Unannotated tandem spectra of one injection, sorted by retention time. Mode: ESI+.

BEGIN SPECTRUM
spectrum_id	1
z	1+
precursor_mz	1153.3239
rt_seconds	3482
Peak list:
picco 1117.800: 48
picco 1118.487: 100
END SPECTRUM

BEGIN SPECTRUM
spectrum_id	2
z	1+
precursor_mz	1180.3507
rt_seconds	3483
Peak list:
picco 283.036: 37
picco 343.040: 57
picco 355.103: 61
picco 356.057: 33
picco 357.074: 100
picco 358.169: 44
picco 430.018: 42
picco 431.138: 77
picco 432.195: 66
picco 433.147: 56
picco 504.197: 39
picco 507.191: 40
picco 799.420: 32
picco 1117.205: 97
END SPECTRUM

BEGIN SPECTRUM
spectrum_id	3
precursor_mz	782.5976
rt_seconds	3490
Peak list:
picco 95.085: 4
picco 124.999: 4
picco 146.981: 18
picco 184.072: 100
picco 252.267: 8
picco 264.267: 42
picco 282.278: 4
picco 294.314: 3
picco 389.303: 8
picco 390.307: 15
picco 391.310: 10
picco 577.516: 6
picco 598.550: 10
picco 599.555: 13
END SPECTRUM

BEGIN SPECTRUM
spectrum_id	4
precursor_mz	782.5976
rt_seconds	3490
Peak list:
picco 184.026: 19
picco 389.345: 11
picco 390.334: 22
picco 391.350: 14
picco 392.344: 38
picco 393.337: 48
picco 394.361: 23
picco 599.607: 12
picco 602.665: 75
picco 620.702: 33
picco 641.652: 14
picco 722.698: 53
picco 723.612: 100
picco 764.696: 22
END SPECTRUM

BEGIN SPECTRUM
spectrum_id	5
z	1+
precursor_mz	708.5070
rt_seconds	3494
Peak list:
picco 184.072: 22
picco 185.076: 5
picco 186.076: 2
picco 439.201: 9
picco 495.264: 90
picco 551.326: 100
picco 607.388: 44
picco 663.451: 7
END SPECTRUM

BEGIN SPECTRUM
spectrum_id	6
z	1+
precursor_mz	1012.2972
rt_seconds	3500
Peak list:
picco 281.127: 12
picco 342.147: 15
picco 355.060: 20
picco 356.127: 24
picco 429.132: 66
picco 430.142: 56
picco 445.198: 11
picco 446.310: 19
picco 503.257: 48
picco 504.189: 28
picco 963.623: 59
picco 964.364: 100
picco 976.303: 12
picco 978.460: 40
END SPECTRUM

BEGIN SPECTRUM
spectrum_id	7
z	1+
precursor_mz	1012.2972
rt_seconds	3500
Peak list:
picco 281.087: 26
picco 325.098: 8
picco 341.021: 19
picco 355.095: 46
picco 371.083: 13
picco 415.057: 6
picco 429.069: 80
picco 445.188: 23
picco 503.035: 71
picco 519.252: 12
picco 961.840: 7
picco 963.204: 100
picco 976.193: 11
picco 977.341: 31
END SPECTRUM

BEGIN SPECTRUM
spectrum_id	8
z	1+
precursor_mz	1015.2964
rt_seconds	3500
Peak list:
picco 281.280: 22
picco 283.218: 28
picco 355.037: 18
picco 429.130: 48
picco 431.169: 28
picco 432.153: 17
picco 503.354: 26
picco 505.133: 24
picco 506.174: 27
picco 522.287: 21
picco 965.829: 42
picco 966.473: 100
picco 980.382: 47
picco 997.153: 17
END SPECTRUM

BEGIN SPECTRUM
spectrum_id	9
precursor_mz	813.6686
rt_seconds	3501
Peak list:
picco 184.035: 100
picco 185.012: 20
picco 186.045: 5
picco 628.584: 10
picco 629.671: 3
picco 630.677: 2
picco 752.700: 3
picco 753.611: 25
picco 754.617: 12
picco 794.741: 8
picco 795.845: 19
END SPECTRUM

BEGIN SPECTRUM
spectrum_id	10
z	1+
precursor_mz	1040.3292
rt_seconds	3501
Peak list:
picco 281.035: 58
picco 282.086: 26
picco 325.064: 18
picco 341.163: 43
picco 342.184: 36
picco 355.173: 89
picco 356.154: 92
picco 429.127: 98
picco 430.116: 85
picco 445.193: 36
picco 503.206: 100
picco 504.160: 79
picco 964.434: 93
picco 978.457: 46
END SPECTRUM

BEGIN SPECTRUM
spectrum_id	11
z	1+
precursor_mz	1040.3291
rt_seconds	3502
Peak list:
picco 248.942: 7
picco 267.030: 6
picco 281.057: 46
picco 341.017: 14
picco 355.037: 48
picco 371.192: 12
picco 415.057: 8
picco 429.133: 100
picco 445.139: 28
picco 503.084: 90
picco 519.182: 7
picco 946.916: 6
picco 963.256: 45
picco 977.304: 19
END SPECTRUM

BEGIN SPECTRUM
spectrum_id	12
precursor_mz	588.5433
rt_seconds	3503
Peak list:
picco 262.286: 51
picco 280.304: 3
picco 286.281: 2
picco 313.320: 29
picco 314.325: 47
picco 315.316: 42
picco 316.156: 4
picco 326.400: 4
picco 552.779: 2
picco 553.580: 100
picco 554.492: 5
picco 558.612: 10
picco 570.633: 78
picco 571.629: 47
END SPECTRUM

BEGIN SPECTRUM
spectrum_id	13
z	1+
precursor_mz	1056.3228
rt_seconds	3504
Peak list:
picco 415.373: 5
picco 433.273: 100
picco 434.290: 15
picco 473.532: 5
picco 487.252: 5
picco 505.127: 18
picco 506.506: 7
picco 562.956: 5
picco 645.661: 20
picco 646.670: 27
picco 743.646: 25
picco 744.432: 6
picco 1037.992: 22
picco 1038.972: 8
END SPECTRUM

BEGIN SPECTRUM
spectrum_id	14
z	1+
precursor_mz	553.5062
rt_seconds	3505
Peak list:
picco 123.082: 10
picco 124.083: 4
picco 125.076: 6
picco 137.081: 10
picco 138.080: 4
picco 151.108: 5
picco 152.175: 3
picco 165.093: 4
picco 221.194: 9
picco 222.205: 8
picco 239.181: 85
picco 240.176: 82
picco 241.148: 7
picco 553.512: 100
END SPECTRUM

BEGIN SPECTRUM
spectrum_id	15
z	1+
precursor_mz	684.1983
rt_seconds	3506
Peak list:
picco 149.044: 32
picco 167.055: 8
picco 221.083: 35
picco 225.042: 33
picco 239.094: 19
picco 281.050: 12
picco 285.008: 24
picco 299.060: 16
picco 341.016: 61
picco 355.068: 53
picco 359.027: 100
picco 400.983: 12
picco 418.994: 7
picco 429.087: 28
END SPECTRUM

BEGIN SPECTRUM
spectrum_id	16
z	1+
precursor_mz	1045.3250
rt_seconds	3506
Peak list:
picco 281.101: 24
picco 282.068: 31
picco 357.270: 51
picco 371.134: 28
picco 374.081: 26
picco 429.144: 35
picco 430.104: 79
picco 431.084: 50
picco 433.116: 24
picco 447.203: 55
picco 505.149: 25
picco 506.189: 100
picco 951.934: 24
picco 968.427: 67
END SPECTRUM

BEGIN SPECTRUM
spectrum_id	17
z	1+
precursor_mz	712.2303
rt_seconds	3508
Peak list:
picco 166.133: 6
picco 196.003: 6
picco 237.239: 7
picco 248.980: 7
picco 262.009: 6
picco 266.283: 100
picco 271.091: 6
picco 272.846: 6
picco 294.314: 21
picco 336.878: 6
picco 355.069: 13
picco 359.021: 9
picco 522.383: 6
picco 551.504: 14
END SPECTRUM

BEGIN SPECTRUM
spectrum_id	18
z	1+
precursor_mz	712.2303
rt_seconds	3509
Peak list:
picco 266.276: 100
picco 355.137: 18
picco 367.284: 14
picco 429.123: 61
picco 439.366: 50
picco 551.549: 36
picco 565.696: 15
picco 587.638: 29
picco 593.195: 39
picco 653.685: 14
picco 666.477: 26
picco 667.478: 14
picco 694.620: 21
picco 695.614: 20
END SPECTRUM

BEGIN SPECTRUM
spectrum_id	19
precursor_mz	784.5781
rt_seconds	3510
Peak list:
picco 184.048: 3
picco 601.585: 16
picco 643.673: 4
picco 724.991: 17
picco 725.635: 100
picco 726.320: 5
END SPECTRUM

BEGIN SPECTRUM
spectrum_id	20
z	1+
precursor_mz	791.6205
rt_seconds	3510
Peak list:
picco 124.999: 4
picco 184.072: 100
picco 185.076: 32
picco 186.077: 21
picco 187.080: 2
END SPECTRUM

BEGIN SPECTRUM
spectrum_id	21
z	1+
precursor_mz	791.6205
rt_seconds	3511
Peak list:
picco 184.028: 100
picco 185.027: 37
picco 186.047: 23
picco 187.093: 3
picco 649.737: 2
picco 650.593: 5
picco 732.676: 2
picco 747.660: 4
picco 748.719: 6
picco 773.852: 2
END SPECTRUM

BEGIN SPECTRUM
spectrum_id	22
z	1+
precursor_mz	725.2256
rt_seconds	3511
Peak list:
picco 95.085: 10
picco 146.981: 100
picco 148.818: 6
picco 171.994: 6
picco 184.072: 10
picco 210.153: 8
picco 319.654: 6
picco 353.390: 8
picco 501.735: 6
picco 579.529: 30
picco 601.513: 18
picco 605.794: 7
picco 685.212: 7
picco 687.261: 8
END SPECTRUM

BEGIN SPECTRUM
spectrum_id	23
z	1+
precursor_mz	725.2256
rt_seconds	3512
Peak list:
picco 361.371: 8
picco 362.375: 6
picco 364.342: 20
picco 365.340: 15
picco 579.637: 9
picco 600.676: 19
picco 601.604: 100
picco 624.508: 7
picco 627.680: 9
picco 666.578: 8
picco 680.614: 7
picco 681.543: 19
picco 682.550: 5
picco 707.718: 8
END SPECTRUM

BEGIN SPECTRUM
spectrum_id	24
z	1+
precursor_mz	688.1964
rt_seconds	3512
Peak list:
picco 149.044: 41
picco 221.083: 36
picco 225.042: 25
picco 342.017: 23
picco 343.014: 60
picco 357.066: 52
picco 358.065: 28
picco 359.031: 34
picco 360.027: 35
picco 361.024: 100
picco 362.024: 43
picco 363.022: 38
picco 431.086: 28
picco 433.083: 27
END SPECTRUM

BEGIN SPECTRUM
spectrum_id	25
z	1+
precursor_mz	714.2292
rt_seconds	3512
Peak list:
picco 282.188: 45
picco 283.197: 43
picco 295.319: 47
picco 309.327: 91
picco 373.127: 41
picco 429.260: 99
picco 430.927: 100
picco 439.413: 48
picco 573.592: 50
picco 584.571: 38
picco 654.607: 37
picco 695.859: 65
picco 696.724: 76
picco 697.651: 53
END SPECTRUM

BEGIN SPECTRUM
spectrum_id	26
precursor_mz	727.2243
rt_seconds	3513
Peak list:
picco 363.392: 18
picco 364.311: 41
picco 551.603: 18
picco 552.601: 19
picco 586.664: 20
picco 602.622: 100
picco 603.717: 36
picco 629.589: 27
picco 667.546: 20
picco 668.620: 21
picco 683.640: 63
picco 684.561: 25
picco 709.072: 27
picco 709.804: 22
END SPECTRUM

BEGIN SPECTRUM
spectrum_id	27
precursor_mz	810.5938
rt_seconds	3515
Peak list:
picco 184.005: 7
picco 627.600: 18
picco 669.680: 6
picco 750.898: 14
picco 751.581: 100
picco 752.374: 4
END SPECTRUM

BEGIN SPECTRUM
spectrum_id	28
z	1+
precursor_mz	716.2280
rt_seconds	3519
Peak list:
picco 184.049: 29
picco 280.342: 4
picco 284.267: 6
picco 309.294: 4
picco 325.294: 4
picco 339.303: 35
picco 353.417: 15
picco 364.340: 37
picco 378.260: 100
picco 575.639: 37
picco 609.428: 4
picco 697.845: 19
picco 698.716: 30
picco 699.704: 5
END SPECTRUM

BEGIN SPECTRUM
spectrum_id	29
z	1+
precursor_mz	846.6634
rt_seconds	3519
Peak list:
picco 120.966: 9
picco 124.999: 3
picco 164.007: 13
picco 184.072: 100
picco 683.594: 12
picco 705.576: 22
END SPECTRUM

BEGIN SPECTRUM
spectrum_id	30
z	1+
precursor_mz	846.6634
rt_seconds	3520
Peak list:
picco 184.043: 14
picco 661.721: 43
picco 684.854: 13
picco 705.640: 100
picco 706.289: 4
picco 723.564: 7
picco 783.933: 5
picco 786.676: 8
picco 787.730: 27
picco 788.682: 13
picco 801.752: 4
picco 803.661: 66
picco 828.715: 25
picco 829.881: 5
END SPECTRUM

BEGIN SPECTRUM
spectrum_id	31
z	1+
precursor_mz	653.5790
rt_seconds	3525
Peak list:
picco 311.213: 45
picco 313.219: 38
picco 341.340: 57
picco 355.302: 46
picco 356.325: 37
picco 379.354: 46
picco 380.316: 44
picco 387.403: 28
picco 576.610: 38
picco 579.631: 26
picco 595.420: 34
picco 608.567: 41
picco 635.593: 100
picco 636.507: 43
END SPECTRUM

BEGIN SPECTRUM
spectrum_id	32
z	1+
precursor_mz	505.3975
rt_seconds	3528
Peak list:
picco 281.143: 22
picco 283.239: 14
picco 311.344: 17
picco 389.473: 13
picco 445.420: 10
picco 446.340: 28
picco 447.411: 51
picco 459.722: 21
picco 460.405: 44
picco 486.893: 29
picco 487.538: 100
picco 488.452: 39
picco 489.186: 12
picco 496.910: 11
END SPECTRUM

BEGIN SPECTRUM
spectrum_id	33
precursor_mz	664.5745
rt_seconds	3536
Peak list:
picco 287.266: 5
picco 288.186: 8
picco 341.295: 25
picco 342.274: 44
picco 343.277: 30
picco 362.250: 5
picco 363.264: 4
picco 552.355: 8
picco 607.456: 7
picco 608.396: 57
picco 629.577: 23
picco 646.723: 11
picco 647.578: 100
picco 648.296: 3
END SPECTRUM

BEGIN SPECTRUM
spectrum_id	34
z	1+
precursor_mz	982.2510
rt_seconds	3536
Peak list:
picco 148.184: 20
picco 299.061: 25
picco 355.070: 67
picco 359.025: 23
picco 359.320: 19
picco 407.010: 19
picco 433.232: 100
picco 445.767: 22
picco 488.283: 21
picco 495.247: 23
picco 528.137: 22
picco 548.059: 23
picco 736.146: 20
picco 847.964: 18
END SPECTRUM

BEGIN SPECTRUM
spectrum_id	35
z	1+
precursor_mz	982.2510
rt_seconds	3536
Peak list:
picco 267.055: 24
picco 281.062: 57
picco 341.069: 61
picco 355.094: 89
picco 371.110: 69
picco 429.092: 63
picco 431.258: 26
picco 433.298: 68
picco 434.356: 9
picco 445.163: 100
picco 503.206: 15
picco 519.238: 19
picco 963.871: 15
picco 964.978: 9
END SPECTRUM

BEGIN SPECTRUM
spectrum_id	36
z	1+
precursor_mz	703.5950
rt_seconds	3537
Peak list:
picco 184.040: 72
picco 313.306: 3
picco 339.289: 24
picco 340.265: 30
picco 364.267: 100
picco 365.274: 97
picco 366.146: 3
picco 390.316: 13
picco 391.387: 17
picco 393.355: 3
picco 605.636: 3
picco 643.681: 4
picco 685.638: 47
picco 686.523: 2
END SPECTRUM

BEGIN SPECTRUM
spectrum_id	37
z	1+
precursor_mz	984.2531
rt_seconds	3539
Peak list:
picco 281.054: 75
picco 340.992: 62
picco 355.087: 100
picco 356.082: 43
picco 357.040: 75
picco 371.187: 83
picco 372.102: 73
picco 373.066: 49
picco 429.120: 99
picco 431.218: 47
picco 445.144: 76
picco 446.237: 80
picco 447.207: 51
picco 521.212: 42
END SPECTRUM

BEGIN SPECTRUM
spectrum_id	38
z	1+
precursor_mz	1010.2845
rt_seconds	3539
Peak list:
picco 267.018: 24
picco 281.004: 38
picco 341.052: 51
picco 355.017: 100
picco 371.129: 88
picco 429.147: 49
picco 431.304: 24
picco 433.446: 22
picco 445.164: 70
picco 519.240: 31
picco 728.620: 36
picco 952.058: 20
picco 992.065: 46
picco 992.951: 54
END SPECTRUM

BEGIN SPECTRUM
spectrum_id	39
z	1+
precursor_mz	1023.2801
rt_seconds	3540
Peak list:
picco 455.198: 26
picco 601.651: 24
picco 637.772: 21
picco 757.206: 21
picco 882.136: 20
picco 923.717: 24
picco 964.018: 27
picco 979.006: 22
picco 980.151: 31
picco 986.902: 45
picco 991.996: 30
picco 998.158: 19
picco 1005.136: 40
picco 1005.858: 100
END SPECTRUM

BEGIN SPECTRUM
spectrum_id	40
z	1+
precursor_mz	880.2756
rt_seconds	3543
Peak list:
picco 163.059: 4
picco 223.062: 4
picco 237.078: 100
picco 238.079: 25
picco 239.075: 25
picco 311.097: 6
picco 313.095: 2
END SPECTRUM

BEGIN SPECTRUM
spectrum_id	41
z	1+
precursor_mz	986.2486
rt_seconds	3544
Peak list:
picco 267.052: 72
picco 281.123: 69
picco 283.081: 77
picco 343.102: 63
picco 355.134: 98
picco 356.133: 61
picco 357.047: 100
picco 358.134: 82
picco 371.099: 58
picco 372.123: 85
picco 373.193: 75
picco 431.174: 45
picco 445.278: 57
picco 447.185: 93
END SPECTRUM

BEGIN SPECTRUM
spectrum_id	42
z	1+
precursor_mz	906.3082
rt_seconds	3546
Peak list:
picco 281.070: 12
picco 340.976: 12
picco 429.070: 35
picco 504.435: 19
picco 506.396: 18
picco 821.804: 15
picco 824.618: 27
picco 829.268: 100
picco 842.898: 14
picco 845.608: 17
picco 847.602: 12
picco 887.803: 38
picco 888.595: 29
picco 889.685: 13
END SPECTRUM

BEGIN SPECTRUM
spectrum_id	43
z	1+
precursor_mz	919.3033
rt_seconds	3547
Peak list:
picco 467.301: 31
picco 579.599: 42
picco 673.346: 25
picco 715.258: 29
picco 734.687: 27
picco 757.744: 67
picco 767.627: 33
picco 787.887: 26
picco 834.667: 84
picco 837.742: 25
picco 855.909: 45
picco 859.692: 71
picco 900.920: 87
picco 901.882: 100
END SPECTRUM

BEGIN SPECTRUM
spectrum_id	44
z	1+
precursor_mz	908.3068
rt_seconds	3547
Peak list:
picco 305.950: 29
picco 341.091: 23
picco 355.111: 30
picco 371.179: 18
picco 431.187: 21
picco 647.537: 36
picco 798.618: 18
picco 826.743: 36
picco 831.293: 100
picco 847.636: 32
picco 848.559: 27
picco 849.589: 27
picco 889.825: 56
picco 890.713: 57
END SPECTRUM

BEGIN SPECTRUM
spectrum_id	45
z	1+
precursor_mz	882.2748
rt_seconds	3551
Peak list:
picco 163.060: 5
picco 184.072: 5
picco 223.062: 4
picco 225.055: 3
picco 237.078: 100
picco 238.079: 42
picco 239.075: 63
picco 240.076: 9
picco 241.071: 3
picco 305.978: 2
picco 311.098: 5
picco 312.099: 3
picco 313.093: 5
picco 795.495: 3
END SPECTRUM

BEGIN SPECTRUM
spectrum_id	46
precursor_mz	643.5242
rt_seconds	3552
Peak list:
picco 305.250: 29
picco 339.259: 23
picco 361.263: 100
picco 387.267: 22
picco 624.705: 17
picco 625.723: 23
END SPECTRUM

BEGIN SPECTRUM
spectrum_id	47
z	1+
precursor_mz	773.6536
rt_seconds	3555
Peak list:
picco 184.060: 100
picco 185.046: 3
picco 631.716: 2
picco 632.668: 20
picco 755.714: 15
END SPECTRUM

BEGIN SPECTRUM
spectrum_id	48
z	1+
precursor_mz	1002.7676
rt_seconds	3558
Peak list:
picco 577.557: 14
picco 590.308: 16
picco 623.581: 15
picco 678.684: 16
picco 716.723: 20
picco 721.599: 17
picco 756.889: 15
picco 921.994: 34
picco 942.832: 34
picco 945.194: 30
picco 956.620: 15
picco 959.914: 15
picco 967.928: 21
picco 984.878: 100
END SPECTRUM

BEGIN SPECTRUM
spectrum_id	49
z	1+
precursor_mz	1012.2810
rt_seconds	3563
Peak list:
picco 265.032: 23
picco 355.133: 25
picco 356.032: 32
picco 357.126: 26
picco 372.298: 27
picco 373.168: 25
picco 389.331: 28
picco 673.859: 22
picco 729.663: 32
picco 730.685: 76
picco 952.065: 47
picco 963.216: 28
picco 993.960: 100
picco 995.163: 49
END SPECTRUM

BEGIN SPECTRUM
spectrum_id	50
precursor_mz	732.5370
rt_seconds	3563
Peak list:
picco 184.017: 67
picco 339.314: 4
picco 340.276: 5
picco 341.271: 3
picco 364.263: 9
picco 365.263: 12
picco 366.245: 7
picco 368.303: 4
picco 392.324: 15
picco 393.296: 24
picco 394.341: 15
picco 591.595: 100
picco 592.270: 4
picco 714.647: 12
END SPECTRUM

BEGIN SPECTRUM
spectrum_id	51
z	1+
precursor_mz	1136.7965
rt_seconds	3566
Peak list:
picco 632.617: 35
picco 650.838: 6
picco 812.719: 4
picco 956.860: 6
picco 974.807: 16
picco 1117.953: 2
picco 1118.877: 100
END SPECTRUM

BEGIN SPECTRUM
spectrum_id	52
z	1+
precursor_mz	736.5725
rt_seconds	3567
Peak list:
picco 124.999: 3
picco 146.981: 2
picco 184.072: 100
picco 185.076: 24
picco 186.077: 10
picco 612.565: 8
END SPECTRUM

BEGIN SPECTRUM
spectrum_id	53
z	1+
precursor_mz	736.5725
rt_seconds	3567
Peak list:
picco 184.028: 100
picco 185.016: 26
picco 186.020: 11
picco 612.610: 24
picco 638.713: 2
END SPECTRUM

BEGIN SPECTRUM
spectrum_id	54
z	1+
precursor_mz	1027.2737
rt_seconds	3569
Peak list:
picco 282.149: 24
picco 603.650: 36
picco 723.535: 23
picco 730.096: 25
picco 741.913: 21
picco 805.054: 35
picco 882.070: 23
picco 883.925: 24
picco 909.292: 23
picco 924.789: 22
picco 931.751: 27
picco 967.805: 39
picco 1009.307: 100
picco 1010.017: 83
END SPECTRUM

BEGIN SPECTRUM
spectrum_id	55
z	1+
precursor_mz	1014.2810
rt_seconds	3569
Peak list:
picco 357.907: 21
picco 373.079: 22
picco 430.197: 21
picco 709.687: 28
picco 731.580: 27
picco 784.708: 27
picco 810.741: 100
picco 821.783: 23
picco 912.610: 21
picco 940.038: 38
picco 954.255: 39
picco 981.732: 39
picco 995.976: 84
picco 996.761: 62
END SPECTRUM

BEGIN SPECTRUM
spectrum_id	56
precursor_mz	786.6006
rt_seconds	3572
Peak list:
picco 183.993: 100
picco 185.005: 5
picco 601.555: 4
picco 602.576: 10
picco 603.541: 5
picco 645.630: 7
picco 725.574: 7
picco 726.581: 77
picco 727.559: 34
picco 767.695: 4
picco 768.726: 8
END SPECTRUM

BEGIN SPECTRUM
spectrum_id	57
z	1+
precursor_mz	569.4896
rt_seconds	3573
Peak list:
picco 175.209: 8
picco 177.154: 5
picco 191.207: 7
picco 215.205: 26
picco 225.180: 5
picco 267.224: 62
picco 285.223: 71
picco 303.287: 8
picco 506.806: 6
picco 509.471: 7
picco 513.517: 10
picco 524.547: 6
picco 551.564: 100
picco 552.510: 13
END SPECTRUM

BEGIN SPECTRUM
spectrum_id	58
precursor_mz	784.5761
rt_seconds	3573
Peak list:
picco 184.002: 3
picco 601.580: 16
picco 642.683: 2
picco 643.651: 7
picco 724.814: 13
picco 725.579: 100
picco 726.350: 4
END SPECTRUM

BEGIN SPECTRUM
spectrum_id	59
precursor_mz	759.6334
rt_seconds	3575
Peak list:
picco 183.997: 100
picco 184.999: 4
picco 618.645: 15
picco 661.586: 9
picco 700.582: 5
picco 741.692: 16
END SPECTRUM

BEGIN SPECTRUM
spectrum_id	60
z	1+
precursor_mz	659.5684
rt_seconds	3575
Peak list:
picco 315.264: 18
picco 319.232: 7
picco 321.368: 14
picco 327.305: 13
picco 336.113: 16
picco 375.281: 7
picco 389.327: 9
picco 585.599: 8
picco 599.602: 8
picco 601.557: 11
picco 623.653: 7
picco 641.010: 11
picco 641.652: 100
picco 642.603: 27
END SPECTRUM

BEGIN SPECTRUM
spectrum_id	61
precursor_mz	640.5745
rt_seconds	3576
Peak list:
picco 283.259: 25
picco 284.243: 25
picco 311.326: 28
picco 312.322: 34
picco 313.319: 6
picco 337.274: 13
picco 338.291: 24
picco 339.312: 18
picco 341.324: 23
picco 342.319: 48
picco 343.308: 36
picco 605.621: 100
picco 622.628: 11
picco 623.611: 36
END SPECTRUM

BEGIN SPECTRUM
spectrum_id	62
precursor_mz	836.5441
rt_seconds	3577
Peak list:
picco 184.030: 5
picco 650.848: 3
picco 651.645: 80
picco 652.676: 6
picco 653.659: 15
picco 695.702: 3
picco 748.645: 2
picco 776.698: 75
picco 777.609: 100
picco 778.505: 4
END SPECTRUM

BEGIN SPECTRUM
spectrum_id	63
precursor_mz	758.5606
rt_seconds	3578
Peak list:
picco 184.014: 100
picco 365.270: 6
picco 367.289: 7
picco 390.293: 13
picco 391.292: 20
picco 392.291: 18
picco 393.285: 10
picco 394.313: 7
picco 574.625: 8
picco 617.634: 57
picco 697.525: 6
picco 698.562: 69
picco 699.548: 41
picco 740.673: 13
END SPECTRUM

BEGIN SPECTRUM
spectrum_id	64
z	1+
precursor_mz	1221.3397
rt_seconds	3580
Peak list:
picco 281.104: 30
picco 341.005: 4
picco 341.840: 51
picco 355.378: 57
picco 356.369: 10
picco 429.195: 49
picco 447.348: 8
picco 504.226: 9
picco 844.779: 6
picco 1162.708: 28
picco 1171.275: 33
picco 1186.674: 100
picco 1187.434: 97
END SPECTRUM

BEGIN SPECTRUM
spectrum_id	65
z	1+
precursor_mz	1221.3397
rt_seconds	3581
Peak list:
picco 355.116: 17
picco 356.074: 16
picco 429.220: 35
picco 430.132: 6
picco 475.525: 8
picco 503.173: 15
picco 504.111: 7
picco 578.033: 11
picco 684.194: 6
picco 952.072: 7
picco 1079.165: 13
picco 1170.111: 11
picco 1185.076: 16
picco 1186.361: 100
END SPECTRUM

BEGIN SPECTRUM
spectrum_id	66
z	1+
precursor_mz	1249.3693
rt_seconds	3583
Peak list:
picco 281.075: 32
picco 355.272: 51
picco 357.077: 26
picco 369.181: 14
picco 371.071: 34
picco 372.264: 24
picco 429.109: 100
picco 445.165: 27
picco 503.157: 42
picco 651.688: 19
picco 798.518: 15
picco 891.459: 14
picco 1168.313: 24
picco 1187.397: 51
END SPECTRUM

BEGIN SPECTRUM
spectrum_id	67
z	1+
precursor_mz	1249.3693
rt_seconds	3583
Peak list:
picco 281.084: 26
picco 282.126: 11
picco 325.075: 43
picco 340.933: 44
picco 355.208: 34
picco 356.235: 21
picco 369.247: 14
picco 429.169: 100
picco 430.090: 43
picco 503.256: 29
picco 941.661: 14
picco 1185.520: 35
picco 1186.494: 47
picco 1233.806: 13
END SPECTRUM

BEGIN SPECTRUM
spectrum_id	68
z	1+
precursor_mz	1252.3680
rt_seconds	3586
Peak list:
picco 268.966: 18
picco 282.049: 23
picco 328.079: 21
picco 341.025: 22
picco 355.990: 33
picco 358.306: 27
picco 429.222: 22
picco 430.267: 45
picco 431.182: 68
picco 445.136: 23
picco 505.292: 45
picco 810.613: 23
picco 937.391: 36
picco 1189.469: 100
END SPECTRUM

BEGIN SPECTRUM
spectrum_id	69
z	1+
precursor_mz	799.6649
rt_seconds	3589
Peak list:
picco 184.018: 100
picco 657.723: 3
picco 658.630: 17
picco 739.559: 4
picco 740.571: 4
picco 755.636: 2
picco 756.673: 3
picco 781.716: 21
END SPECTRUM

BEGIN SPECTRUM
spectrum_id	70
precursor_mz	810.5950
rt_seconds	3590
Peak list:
picco 184.064: 10
picco 625.703: 3
picco 627.616: 19
picco 669.704: 5
picco 750.994: 19
picco 751.626: 100
picco 752.367: 5
picco 792.783: 3
END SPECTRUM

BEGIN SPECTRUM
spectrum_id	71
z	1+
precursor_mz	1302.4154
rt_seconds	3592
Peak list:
picco 611.306: 9
picco 687.252: 6
picco 704.359: 6
picco 762.568: 9
picco 773.622: 9
picco 837.572: 7
picco 996.140: 62
picco 996.961: 100
picco 1012.749: 8
picco 1042.693: 6
picco 1104.824: 12
picco 1260.298: 9
picco 1276.127: 14
picco 1284.742: 8
END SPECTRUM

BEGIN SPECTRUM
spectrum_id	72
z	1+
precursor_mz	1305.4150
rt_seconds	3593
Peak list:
picco 391.188: 5
picco 598.465: 6
picco 705.435: 8
picco 940.807: 8
picco 997.889: 100
picco 999.054: 34
picco 1014.263: 9
picco 1014.864: 12
picco 1021.823: 10
picco 1029.802: 8
picco 1242.173: 14
picco 1244.823: 12
picco 1249.023: 11
picco 1261.953: 8
END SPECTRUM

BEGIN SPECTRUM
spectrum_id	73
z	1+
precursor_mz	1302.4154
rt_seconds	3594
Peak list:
picco 417.039: 6
picco 554.354: 5
picco 676.537: 10
picco 714.724: 9
picco 731.205: 7
picco 854.612: 5
picco 936.655: 5
picco 994.965: 100
picco 995.948: 30
picco 1011.792: 6
picco 1171.972: 8
picco 1241.989: 5
picco 1242.971: 5
picco 1283.162: 5
END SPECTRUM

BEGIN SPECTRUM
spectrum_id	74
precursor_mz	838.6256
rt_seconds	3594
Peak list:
picco 184.080: 52
picco 651.569: 3
picco 652.678: 6
picco 653.651: 100
picco 654.594: 12
picco 655.634: 4
picco 756.667: 5
picco 761.739: 3
picco 777.751: 9
picco 778.665: 84
picco 779.657: 30
picco 780.659: 3
picco 791.661: 5
picco 820.841: 2
END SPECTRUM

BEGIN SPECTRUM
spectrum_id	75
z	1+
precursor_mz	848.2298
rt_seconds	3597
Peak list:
picco 183.991: 6
picco 206.953: 9
picco 237.012: 100
picco 311.061: 16
picco 341.044: 6
picco 355.040: 13
picco 371.059: 13
picco 385.090: 6
picco 429.071: 10
picco 445.066: 14
picco 459.133: 7
picco 707.667: 13
picco 788.670: 38
picco 789.741: 20
END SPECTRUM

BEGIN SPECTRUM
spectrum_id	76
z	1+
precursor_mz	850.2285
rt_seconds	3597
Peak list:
picco 163.059: 3
picco 184.072: 38
picco 185.076: 3
picco 223.062: 2
picco 237.078: 100
picco 238.079: 24
picco 239.075: 23
picco 311.097: 5
picco 312.098: 2
picco 313.095: 2
picco 355.068: 3
picco 357.065: 2
END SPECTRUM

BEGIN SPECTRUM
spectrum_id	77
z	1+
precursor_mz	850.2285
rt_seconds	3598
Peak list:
picco 183.996: 13
picco 207.016: 8
picco 237.028: 100
picco 238.008: 31
picco 239.069: 30
picco 311.086: 11
picco 355.085: 8
picco 371.091: 9
picco 431.142: 8
picco 447.155: 7
picco 708.670: 23
picco 709.677: 27
picco 790.656: 18
picco 791.654: 9
END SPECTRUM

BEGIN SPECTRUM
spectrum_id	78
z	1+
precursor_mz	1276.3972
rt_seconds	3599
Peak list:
picco 743.805: 16
picco 752.586: 9
picco 959.221: 14
picco 969.881: 46
picco 970.910: 100
picco 972.176: 10
picco 1106.079: 9
picco 1159.001: 15
picco 1174.101: 16
picco 1206.065: 11
picco 1217.484: 23
picco 1241.931: 13
picco 1249.992: 14
picco 1259.803: 17
END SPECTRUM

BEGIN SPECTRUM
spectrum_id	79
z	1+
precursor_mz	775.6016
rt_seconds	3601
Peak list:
picco 120.966: 5
picco 124.999: 2
picco 164.007: 5
picco 167.979: 3
picco 184.072: 100
picco 185.076: 11
picco 186.076: 2
picco 634.523: 5
picco 651.585: 12
picco 732.498: 6
END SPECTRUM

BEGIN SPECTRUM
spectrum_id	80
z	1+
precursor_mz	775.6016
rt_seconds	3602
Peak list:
picco 183.988: 80
picco 184.991: 11
picco 186.007: 3
picco 496.393: 5
picco 497.365: 4
picco 633.625: 10
picco 634.643: 100
picco 650.641: 17
picco 651.634: 21
picco 652.577: 3
picco 731.559: 16
picco 732.595: 20
picco 756.714: 4
picco 757.689: 11
END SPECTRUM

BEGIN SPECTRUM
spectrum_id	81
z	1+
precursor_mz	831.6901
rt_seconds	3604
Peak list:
picco 184.013: 100
picco 355.201: 4
picco 446.402: 8
picco 447.372: 11
picco 646.665: 4
picco 689.576: 3
picco 745.615: 3
picco 771.491: 9
picco 772.635: 13
picco 773.630: 15
picco 787.676: 11
picco 788.634: 7
picco 813.188: 5
picco 813.901: 17
END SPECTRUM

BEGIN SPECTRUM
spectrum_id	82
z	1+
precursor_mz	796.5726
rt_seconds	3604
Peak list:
picco 95.085: 2
picco 120.966: 6
picco 124.999: 3
picco 146.981: 4
picco 164.008: 11
picco 184.073: 100
picco 612.564: 6
picco 613.570: 14
picco 633.578: 9
picco 655.562: 30
picco 737.563: 6
END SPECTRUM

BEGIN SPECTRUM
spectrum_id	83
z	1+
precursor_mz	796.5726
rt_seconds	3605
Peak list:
picco 184.011: 11
picco 612.697: 2
picco 613.625: 2
picco 655.630: 100
picco 736.606: 43
picco 737.597: 30
picco 753.612: 14
END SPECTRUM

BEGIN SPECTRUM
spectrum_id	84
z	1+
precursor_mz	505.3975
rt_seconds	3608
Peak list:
picco 281.070: 22
picco 282.141: 10
picco 283.056: 30
picco 341.224: 5
picco 365.357: 4
picco 417.176: 20
picco 441.157: 5
picco 445.400: 24
picco 447.417: 18
picco 460.095: 42
picco 469.505: 7
picco 487.464: 100
picco 488.463: 19
picco 489.157: 5
END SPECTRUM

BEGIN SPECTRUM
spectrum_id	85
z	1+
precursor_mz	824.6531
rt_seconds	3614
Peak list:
picco 184.033: 62
picco 641.629: 5
picco 682.792: 4
picco 683.689: 100
picco 763.798: 4
picco 764.695: 40
picco 765.627: 38
picco 780.623: 4
picco 781.636: 2
END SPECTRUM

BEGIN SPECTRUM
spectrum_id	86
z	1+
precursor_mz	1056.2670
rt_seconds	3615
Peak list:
picco 250.996: 9
picco 266.952: 19
picco 281.035: 28
picco 325.073: 8
picco 340.984: 27
picco 355.007: 100
picco 355.840: 7
picco 371.121: 74
picco 415.112: 7
picco 429.172: 64
picco 445.152: 65
picco 503.094: 18
picco 519.136: 21
picco 1037.976: 25
END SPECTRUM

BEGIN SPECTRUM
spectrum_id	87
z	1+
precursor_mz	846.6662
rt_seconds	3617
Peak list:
picco 184.048: 15
picco 631.828: 3
picco 661.718: 31
picco 663.748: 4
picco 705.692: 18
picco 786.761: 4
picco 787.666: 100
picco 788.620: 5
picco 801.872: 7
picco 803.630: 17
picco 816.961: 3
picco 828.646: 7
picco 837.435: 8
picco 838.262: 3
END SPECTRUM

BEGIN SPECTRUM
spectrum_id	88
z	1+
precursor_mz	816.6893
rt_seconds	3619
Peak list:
picco 184.002: 100
picco 185.001: 30
picco 185.982: 16
picco 675.668: 4
picco 757.691: 3
picco 773.674: 5
picco 797.717: 14
picco 798.765: 21
END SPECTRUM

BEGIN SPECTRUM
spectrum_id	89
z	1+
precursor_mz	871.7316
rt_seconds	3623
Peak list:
picco 104.107: 5
picco 124.999: 5
picco 146.981: 14
picco 184.072: 100
picco 185.076: 10
picco 189.219: 3
picco 553.379: 3
picco 666.587: 6
picco 682.321: 3
picco 686.568: 3
picco 688.526: 14
picco 730.575: 8
picco 732.080: 4
picco 812.558: 16
END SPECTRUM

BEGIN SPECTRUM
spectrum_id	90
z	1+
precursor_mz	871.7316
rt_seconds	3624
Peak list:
picco 184.023: 8
picco 633.497: 11
picco 685.853: 7
picco 686.797: 49
picco 688.599: 31
picco 730.693: 7
picco 731.613: 28
picco 811.844: 35
picco 812.747: 100
picco 813.749: 28
picco 828.706: 16
picco 829.711: 36
picco 853.800: 37
picco 855.105: 7
END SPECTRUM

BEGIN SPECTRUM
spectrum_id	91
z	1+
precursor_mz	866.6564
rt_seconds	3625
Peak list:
picco 184.003: 100
picco 681.716: 37
picco 784.708: 12
picco 806.665: 3
picco 807.779: 5
picco 808.774: 2
picco 848.302: 3
picco 848.974: 3
END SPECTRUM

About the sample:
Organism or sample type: Mus musculus
MS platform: LTQ Orbitrap Velos Pro
Material: lung
Time: 7 days
Method: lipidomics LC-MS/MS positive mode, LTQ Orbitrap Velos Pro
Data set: Mouse lung lipidomics response to a wild type infectious clone of H7N9 Influenza virus and mutants
MassIVE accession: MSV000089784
